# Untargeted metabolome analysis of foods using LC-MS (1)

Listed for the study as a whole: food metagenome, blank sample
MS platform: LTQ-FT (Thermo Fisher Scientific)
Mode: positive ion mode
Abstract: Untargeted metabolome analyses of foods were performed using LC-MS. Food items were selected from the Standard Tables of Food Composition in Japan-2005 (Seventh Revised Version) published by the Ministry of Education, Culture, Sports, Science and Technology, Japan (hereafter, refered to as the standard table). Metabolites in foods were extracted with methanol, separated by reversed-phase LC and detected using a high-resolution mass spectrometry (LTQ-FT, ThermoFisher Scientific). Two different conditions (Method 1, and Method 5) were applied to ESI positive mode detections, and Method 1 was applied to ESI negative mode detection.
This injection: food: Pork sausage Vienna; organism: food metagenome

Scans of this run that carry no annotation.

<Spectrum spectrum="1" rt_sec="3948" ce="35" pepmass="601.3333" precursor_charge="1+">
<mz_array>297.039 324.359 375.306 438.478 446.485 451.211 457.060 459.274 470.503 496.521 514.195 551.417 555.313 556.922 565.431 573.593 582.563 583.391</mz_array>
<intensity_array>15 9 13 11 12 15 8 11 8 9 8 21 22 7 15 8 38 100</intensity_array>
</Spectrum>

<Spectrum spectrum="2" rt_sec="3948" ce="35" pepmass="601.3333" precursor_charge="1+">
<mz_array>220.920 405.240 415.174 437.428 446.985 459.456 462.205 519.109 525.577 537.356 542.559 564.471 581.538 583.076 584.124 584.858 585.472 593.311</mz_array>
<intensity_array>14 35 10 21 15 15 30 16 30 25 21 14 37 36 100 12 34 34</intensity_array>
</Spectrum>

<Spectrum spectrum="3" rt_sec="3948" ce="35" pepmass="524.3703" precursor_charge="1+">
<mz_array>184.099 482.906 506.546 514.786</mz_array>
<intensity_array>11 2 100 2</intensity_array>
</Spectrum>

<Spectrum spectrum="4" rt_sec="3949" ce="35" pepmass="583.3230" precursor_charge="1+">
<mz_array>227.074 238.191 297.217 298.231 299.214 341.293 342.390 349.246 378.054 395.313 400.004 422.814 433.152 501.503 525.956 551.083 565.700 566.496</mz_array>
<intensity_array>4 5 22 9 6 9 35 3 4 8 3 9 4 5 5 4 27 100</intensity_array>
</Spectrum>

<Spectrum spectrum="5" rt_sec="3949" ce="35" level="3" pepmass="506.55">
<mz_array>318.226 419.172 447.345 490.163</mz_array>
<intensity_array>4 1 100 1</intensity_array>
</Spectrum>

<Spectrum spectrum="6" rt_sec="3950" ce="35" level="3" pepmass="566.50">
<mz_array>341.355 342.406 384.025 411.266 422.195 456.223 538.478 548.019 550.436 551.791</mz_array>
<intensity_array>29 100 3 2 2 2 2 3 5 1</intensity_array>
</Spectrum>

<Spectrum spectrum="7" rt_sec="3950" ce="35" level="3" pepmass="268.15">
<mz_array>184.034 212.060 252.148</mz_array>
<intensity_array>2 100 10</intensity_array>
</Spectrum>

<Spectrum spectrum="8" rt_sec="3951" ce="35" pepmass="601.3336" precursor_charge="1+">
<mz_array>192.942 256.992 327.213 405.441 420.141 442.317 482.803 504.208 511.442 533.443 544.180 557.263 561.268 565.930 567.148 575.455 583.591 584.401</mz_array>
<intensity_array>17 23 25 16 20 41 23 22 59 33 43 23 37 42 30 60 36 100</intensity_array>
</Spectrum>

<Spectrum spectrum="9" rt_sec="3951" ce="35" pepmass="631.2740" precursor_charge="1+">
<mz_array>299.266 308.884 417.262 432.310 449.488 460.245 462.295 478.364 480.294 520.929 532.228 569.588 581.356 595.340 597.433 599.315 613.114 614.002</mz_array>
<intensity_array>15 2 2 1 2 4 8 64 41 1 2 2 68 15 2 100 78 2</intensity_array>
</Spectrum>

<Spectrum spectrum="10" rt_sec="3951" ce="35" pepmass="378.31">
<mz_array>332.370 333.339 360.366 361.279</mz_array>
<intensity_array>100 4 3 2</intensity_array>
</Spectrum>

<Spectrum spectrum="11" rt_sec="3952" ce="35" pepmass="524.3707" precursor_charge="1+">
<mz_array>184.056 184.822 309.380 355.045 356.039 402.448 455.529 463.301 479.334 481.570 487.292 493.313 506.476 507.450 508.470</mz_array>
<intensity_array>12 6 3 2 2 2 1 1 1 2 1 2 27 100 3</intensity_array>
</Spectrum>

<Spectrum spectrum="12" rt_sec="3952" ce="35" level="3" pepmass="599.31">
<mz_array>197.269 213.280 226.218 269.139 275.413 287.148 299.271 313.283 395.268 437.293 476.227 494.070 555.486 581.384 582.436 583.546</mz_array>
<intensity_array>2 1 1 1 2 9 3 5 2 2 100 7 1 6 11 3</intensity_array>
</Spectrum>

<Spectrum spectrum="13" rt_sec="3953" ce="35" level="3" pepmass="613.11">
<mz_array>251.329 313.027 337.132 429.948 448.216 449.446 460.286 476.309 497.356 538.697 553.374 555.511 563.208 570.473 581.475 583.562 595.281 598.567</mz_array>
<intensity_array>5 6 6 4 11 7 6 5 9 16 13 4 7 12 46 4 100 4</intensity_array>
</Spectrum>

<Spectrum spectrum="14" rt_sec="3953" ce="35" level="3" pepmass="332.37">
<mz_array>94.927 118.959 120.965 121.979 122.969 133.044 219.320 238.261 277.560 288.803 289.446 298.774 303.439 305.381 315.446 316.376</mz_array>
<intensity_array>2 6 1 6 2 3 3 2 2 2 14 1 100 4 70 2</intensity_array>
</Spectrum>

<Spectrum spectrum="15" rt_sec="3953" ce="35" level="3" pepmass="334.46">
<mz_array>227.308 240.182 255.329 291.017 317.373</mz_array>
<intensity_array>98 35 18 24 100</intensity_array>
</Spectrum>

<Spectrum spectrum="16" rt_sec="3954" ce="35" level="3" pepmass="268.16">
<mz_array>179.265 212.060 252.073</mz_array>
<intensity_array>1 100 5</intensity_array>
</Spectrum>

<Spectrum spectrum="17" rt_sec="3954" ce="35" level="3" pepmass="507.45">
<mz_array>162.989 204.965 441.180 448.261</mz_array>
<intensity_array>11 19 19 100</intensity_array>
</Spectrum>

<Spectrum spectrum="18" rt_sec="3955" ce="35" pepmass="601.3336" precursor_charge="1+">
<mz_array>376.211 388.172 406.162 421.156 448.458 464.699 476.574 499.533 505.512 527.281 539.163 551.480 556.641 558.739 570.418 583.440 584.384 585.969</mz_array>
<intensity_array>52 44 53 51 80 63 81 32 87 33 39 98 64 39 43 100 63 70</intensity_array>
</Spectrum>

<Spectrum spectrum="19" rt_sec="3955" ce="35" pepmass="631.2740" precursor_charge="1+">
<mz_array>295.199 299.185 450.045 460.203 462.289 478.279 479.099 480.306 481.187 570.213 581.328 595.362 599.364 603.536 613.224</mz_array>
<intensity_array>2 13 1 2 10 59 3 39 1 2 81 11 100 1 65</intensity_array>
</Spectrum>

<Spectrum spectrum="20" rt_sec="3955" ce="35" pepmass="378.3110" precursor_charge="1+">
<mz_array>317.231 332.387 333.387 360.154 361.288</mz_array>
<intensity_array>5 100 3 3 2</intensity_array>
</Spectrum>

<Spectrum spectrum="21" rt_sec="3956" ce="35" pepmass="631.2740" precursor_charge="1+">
<mz_array>299.240 300.367 301.225 463.300 478.330 479.351 480.424 481.403 558.478 565.048 581.727 582.386 595.913 596.513 599.703 600.366 613.635 614.350</mz_array>
<intensity_array>11 5 4 10 22 58 12 25 3 3 14 100 8 10 14 98 14 82</intensity_array>
</Spectrum>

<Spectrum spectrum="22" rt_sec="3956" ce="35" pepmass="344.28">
<mz_array>183.030 268.208 280.987 284.038 285.225 295.055 297.209 298.241 301.274 312.117 313.032 314.037 315.238 316.250 326.182 327.217 329.157 330.156</mz_array>
<intensity_array>7 1 1 6 24 4 2 1 1 6 6 2 3 3 35 6 100 16</intensity_array>
</Spectrum>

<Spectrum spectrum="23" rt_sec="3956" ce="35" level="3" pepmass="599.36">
<mz_array>231.131 258.956 286.908 297.323 299.244 300.752 313.285 356.318 393.205 476.354 494.228 508.554 511.125 538.496 555.586 571.080 581.287 582.398</mz_array>
<intensity_array>1 3 3 3 6 1 2 2 2 100 2 2 1 1 3 2 18 23</intensity_array>
</Spectrum>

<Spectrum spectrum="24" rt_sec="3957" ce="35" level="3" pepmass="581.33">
<mz_array>196.151 248.897 253.088 259.705 295.182 297.438 386.040 446.794 537.458 553.252 563.349</mz_array>
<intensity_array>2 4 43 1 100 6 4 2 29 4 5</intensity_array>
</Spectrum>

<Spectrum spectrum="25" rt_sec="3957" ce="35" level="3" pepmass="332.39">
<mz_array>119.004 122.172 133.239 135.013 136.250 147.132 238.380 278.486 286.340 288.333 289.422 291.809 303.423 305.462 315.446 317.146</mz_array>
<intensity_array>7 2 1 1 1 1 2 1 2 4 5 1 100 6 63 1</intensity_array>
</Spectrum>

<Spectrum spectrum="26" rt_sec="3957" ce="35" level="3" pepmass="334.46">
<mz_array>109.006 110.171 135.340 240.375 290.490 305.261 317.334</mz_array>
<intensity_array>10 6 2 23 7 5 100</intensity_array>
</Spectrum>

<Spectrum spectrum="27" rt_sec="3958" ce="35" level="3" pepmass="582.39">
<mz_array>225.203 226.253 253.070 254.031 295.012 296.117 297.133 523.188 538.432 564.600</mz_array>
<intensity_array>13 8 42 29 72 100 10 12 48 22</intensity_array>
</Spectrum>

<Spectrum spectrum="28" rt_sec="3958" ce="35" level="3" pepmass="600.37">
<mz_array>252.944 276.279 287.158 299.126 300.402 314.279 350.084 450.556 476.234 477.239 477.847 495.145 523.488 527.243 557.483 572.572 582.469 583.485</mz_array>
<intensity_array>2 3 2 5 5 3 3 13 14 100 2 4 4 3 5 6 16 16</intensity_array>
</Spectrum>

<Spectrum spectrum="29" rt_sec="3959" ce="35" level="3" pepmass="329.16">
<mz_array>146.920 175.312 209.103 237.185 250.942 265.138 269.105 271.927 273.295 283.127 284.360 286.210 286.867 299.314 301.003 302.392 311.192 313.765</mz_array>
<intensity_array>6 18 3 9 3 4 19 7 7 100 5 23 6 16 15 8 10 21</intensity_array>
</Spectrum>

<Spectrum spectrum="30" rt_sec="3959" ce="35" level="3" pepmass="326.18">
<mz_array>148.939 149.836 152.162 155.112 166.481 169.811 173.577 211.209 224.257 238.076 242.140 250.347 256.291 266.521 268.348 278.331 290.181 308.109</mz_array>
<intensity_array>41 22 20 27 22 26 13 13 12 23 20 38 11 19 31 20 17 100</intensity_array>
</Spectrum>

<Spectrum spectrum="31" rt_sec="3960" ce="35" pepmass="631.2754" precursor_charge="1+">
<mz_array>299.117 409.985 452.038 460.288 462.221 478.317 480.309 528.230 570.312 574.174 581.285 595.315 595.944 599.239 612.602 613.370</mz_array>
<intensity_array>8 1 1 2 7 60 30 1 2 1 93 15 2 100 13 43</intensity_array>
</Spectrum>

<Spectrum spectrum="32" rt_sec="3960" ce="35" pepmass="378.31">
<mz_array>289.133 305.359 317.251 332.365 334.415 343.037 360.195 361.274</mz_array>
<intensity_array>1 8 6 100 11 2 4 3</intensity_array>
</Spectrum>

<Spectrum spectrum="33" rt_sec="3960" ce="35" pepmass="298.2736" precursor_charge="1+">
<mz_array>280.234</mz_array>
<intensity_array>100</intensity_array>
</Spectrum>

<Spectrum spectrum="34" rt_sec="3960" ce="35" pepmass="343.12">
<mz_array>149.006 251.234 255.160 265.130 283.194 284.182 297.120 300.250 310.155 311.180 312.174 313.335 314.250 315.281 325.151 326.034 328.267 329.187</mz_array>
<intensity_array>6 4 8 6 20 7 5 5 5 5 3 4 5 12 100 3 6 16</intensity_array>
</Spectrum>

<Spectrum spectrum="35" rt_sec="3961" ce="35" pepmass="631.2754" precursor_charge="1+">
<mz_array>299.299 300.352 463.402 478.372 479.307 480.455 481.391 542.428 558.380 568.833 581.739 582.429 583.364 596.247 599.218 600.289 614.265 617.434</mz_array>
<intensity_array>8 4 5 20 46 22 16 4 2 2 16 79 5 10 8 100 53 2</intensity_array>
</Spectrum>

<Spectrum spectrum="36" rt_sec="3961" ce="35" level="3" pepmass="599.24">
<mz_array>253.191 284.960 287.190 299.223 301.133 313.172 389.278 476.312 494.086 555.423 571.422 581.397 582.340</mz_array>
<intensity_array>2 3 5 1 1 2 1 100 1 4 3 15 13</intensity_array>
</Spectrum>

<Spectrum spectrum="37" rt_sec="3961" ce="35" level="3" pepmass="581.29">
<mz_array>180.893 225.126 253.129 295.049 297.316 385.327 401.698 507.707 519.466 521.483 537.488 563.414</mz_array>
<intensity_array>1 8 38 100 18 1 3 2 7 3 56 7</intensity_array>
</Spectrum>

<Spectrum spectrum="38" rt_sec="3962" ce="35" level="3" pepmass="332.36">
<mz_array>95.180 118.899 122.068 133.097 135.064 147.126 221.004 238.532 284.386 289.190 290.299 291.353 298.633 301.371 303.392 305.537 315.370 317.920</mz_array>
<intensity_array>3 3 3 4 1 3 2 3 2 7 4 6 3 2 100 9 69 1</intensity_array>
</Spectrum>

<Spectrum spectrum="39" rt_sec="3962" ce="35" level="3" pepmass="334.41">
<mz_array>240.539 241.205 252.310 291.387 305.348 317.382</mz_array>
<intensity_array>7 4 7 3 9 100</intensity_array>
</Spectrum>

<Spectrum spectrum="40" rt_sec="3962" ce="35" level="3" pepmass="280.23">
<mz_array>94.949 96.839 107.025 109.170 118.954 121.041 133.019 135.123 149.187 154.085 191.103 209.183 219.137 245.350 250.245 252.241 262.266 263.229</mz_array>
<intensity_array>3 4 5 3 6 4 5 6 4 3 7 8 4 4 62 4 100 14</intensity_array>
</Spectrum>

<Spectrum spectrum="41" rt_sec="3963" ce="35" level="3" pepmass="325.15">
<mz_array>108.753 143.160 149.018 155.061 221.127 225.111 247.325 249.376 250.165 263.016 267.329 269.454 271.485 279.354 288.970 293.433 307.237 309.974</mz_array>
<intensity_array>19 12 100 11 10 8 40 10 7 13 15 14 11 9 9 9 92 8</intensity_array>
</Spectrum>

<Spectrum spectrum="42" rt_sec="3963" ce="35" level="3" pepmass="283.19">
<mz_array>130.820 147.006 177.242 194.072 194.978 205.134 219.019 223.028 233.237 240.319 249.934 251.066 253.163 255.176 265.230 268.059 269.218</mz_array>
<intensity_array>24 22 14 21 46 8 4 40 17 5 13 51 12 85 100 59 47</intensity_array>
</Spectrum>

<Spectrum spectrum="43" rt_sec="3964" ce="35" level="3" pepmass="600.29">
<mz_array>275.240 287.360 288.253 299.312 305.577 313.270 419.523 433.197 465.414 475.977 477.287 495.296 582.439 583.406</mz_array>
<intensity_array>2 2 4 3 5 1 4 13 2 25 100 6 79 20</intensity_array>
</Spectrum>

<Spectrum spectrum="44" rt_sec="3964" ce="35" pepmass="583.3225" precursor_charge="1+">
<mz_array>297.120 341.335 421.258 565.257</mz_array>
<intensity_array>2 35 1 100</intensity_array>
</Spectrum>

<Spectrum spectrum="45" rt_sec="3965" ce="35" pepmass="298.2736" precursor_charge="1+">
<mz_array>280.263</mz_array>
<intensity_array>100</intensity_array>
</Spectrum>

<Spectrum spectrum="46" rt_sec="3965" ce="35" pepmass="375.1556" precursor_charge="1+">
<mz_array>287.211 315.189 329.234 347.209 357.103</mz_array>
<intensity_array>2 2 2 100 3</intensity_array>
</Spectrum>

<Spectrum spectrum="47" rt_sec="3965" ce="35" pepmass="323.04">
<mz_array>151.011 162.920 197.167 232.958 239.069 245.079 245.848 249.296 261.092 265.307 266.282 277.304 282.185 287.064 302.014 305.200 308.216 313.881</mz_array>
<intensity_array>15 8 7 8 15 8 13 11 8 36 8 13 17 10 13 100 12 18</intensity_array>
</Spectrum>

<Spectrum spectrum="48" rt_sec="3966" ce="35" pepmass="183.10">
<mz_array>141.863 146.883 150.971 164.980</mz_array>
<intensity_array>1 7 100 15</intensity_array>
</Spectrum>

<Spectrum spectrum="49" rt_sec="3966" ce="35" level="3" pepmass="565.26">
<mz_array>341.414 421.273 547.134</mz_array>
<intensity_array>100 2 3</intensity_array>
</Spectrum>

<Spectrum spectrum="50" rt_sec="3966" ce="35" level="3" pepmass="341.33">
<mz_array>108.851 111.206 123.275 127.207 135.276 136.713 150.799 153.286 162.981 185.067 215.027 247.379 249.238 265.469 267.071 267.955 285.432</mz_array>
<intensity_array>22 16 40 6 23 15 13 23 9 43 9 100 5 29 28 9 59</intensity_array>
</Spectrum>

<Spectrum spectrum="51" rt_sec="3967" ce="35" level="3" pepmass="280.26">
<mz_array>94.970 106.983 108.977 119.042 121.034 122.955 132.950 135.005 149.135 163.124 175.133 191.131 209.150 245.225 250.339 252.266 262.311 263.327</mz_array>
<intensity_array>4 3 4 3 5 3 4 3 3 4 2 3 10 4 58 6 100 14</intensity_array>
</Spectrum>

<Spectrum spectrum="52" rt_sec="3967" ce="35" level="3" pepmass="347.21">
<mz_array>147.872 164.029 166.059 209.868 259.054 269.143 272.181 273.045 287.180 301.281 311.149 314.243 329.179 332.229</mz_array>
<intensity_array>1 1 4 3 2 10 7 4 100 1 2 1 34 43</intensity_array>
</Spectrum>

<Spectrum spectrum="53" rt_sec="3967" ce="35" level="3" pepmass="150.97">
<mz_array>90.851 94.970 104.987 118.913 123.090</mz_array>
<intensity_array>2 100 7 40 18</intensity_array>
</Spectrum>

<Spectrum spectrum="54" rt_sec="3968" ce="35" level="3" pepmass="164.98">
<mz_array>93.034 101.088 122.918 129.074 137.152 146.939</mz_array>
<intensity_array>4 1 10 31 4 100</intensity_array>
</Spectrum>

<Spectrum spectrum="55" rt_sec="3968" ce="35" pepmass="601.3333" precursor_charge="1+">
<mz_array>183.983 336.243 378.418 382.999 446.319 464.996 480.202 509.381 513.317 536.918 551.123 556.984 562.168 565.345 582.834 583.525 584.604 592.144</mz_array>
<intensity_array>9 5 5 5 9 6 5 5 5 100 7 11 9 11 77 62 6 17</intensity_array>
</Spectrum>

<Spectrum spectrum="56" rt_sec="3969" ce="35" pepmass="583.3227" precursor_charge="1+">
<mz_array>297.181 299.140 341.372 404.357 421.361 540.170 565.233</mz_array>
<intensity_array>3 1 36 1 1 1 100</intensity_array>
</Spectrum>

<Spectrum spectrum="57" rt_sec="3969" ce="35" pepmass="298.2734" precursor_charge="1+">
<mz_array>280.231</mz_array>
<intensity_array>100</intensity_array>
</Spectrum>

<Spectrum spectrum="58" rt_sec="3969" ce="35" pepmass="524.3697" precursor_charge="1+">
<mz_array>184.051 269.229 342.331 427.940 506.459 507.388</mz_array>
<intensity_array>9 1 2 1 100 1</intensity_array>
</Spectrum>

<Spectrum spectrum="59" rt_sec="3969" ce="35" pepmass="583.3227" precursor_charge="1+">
<mz_array>270.247 297.282 299.224 341.418 342.366 364.331 369.093 430.437 454.366 492.137 514.772 534.695 538.269 543.447 552.387 565.296 566.298 575.220</mz_array>
<intensity_array>2 2 4 13 23 2 1 2 1 1 3 4 3 3 1 28 100 2</intensity_array>
</Spectrum>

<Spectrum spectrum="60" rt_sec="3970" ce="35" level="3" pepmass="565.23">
<mz_array>341.416 421.239 547.282</mz_array>
<intensity_array>100 3 5</intensity_array>
</Spectrum>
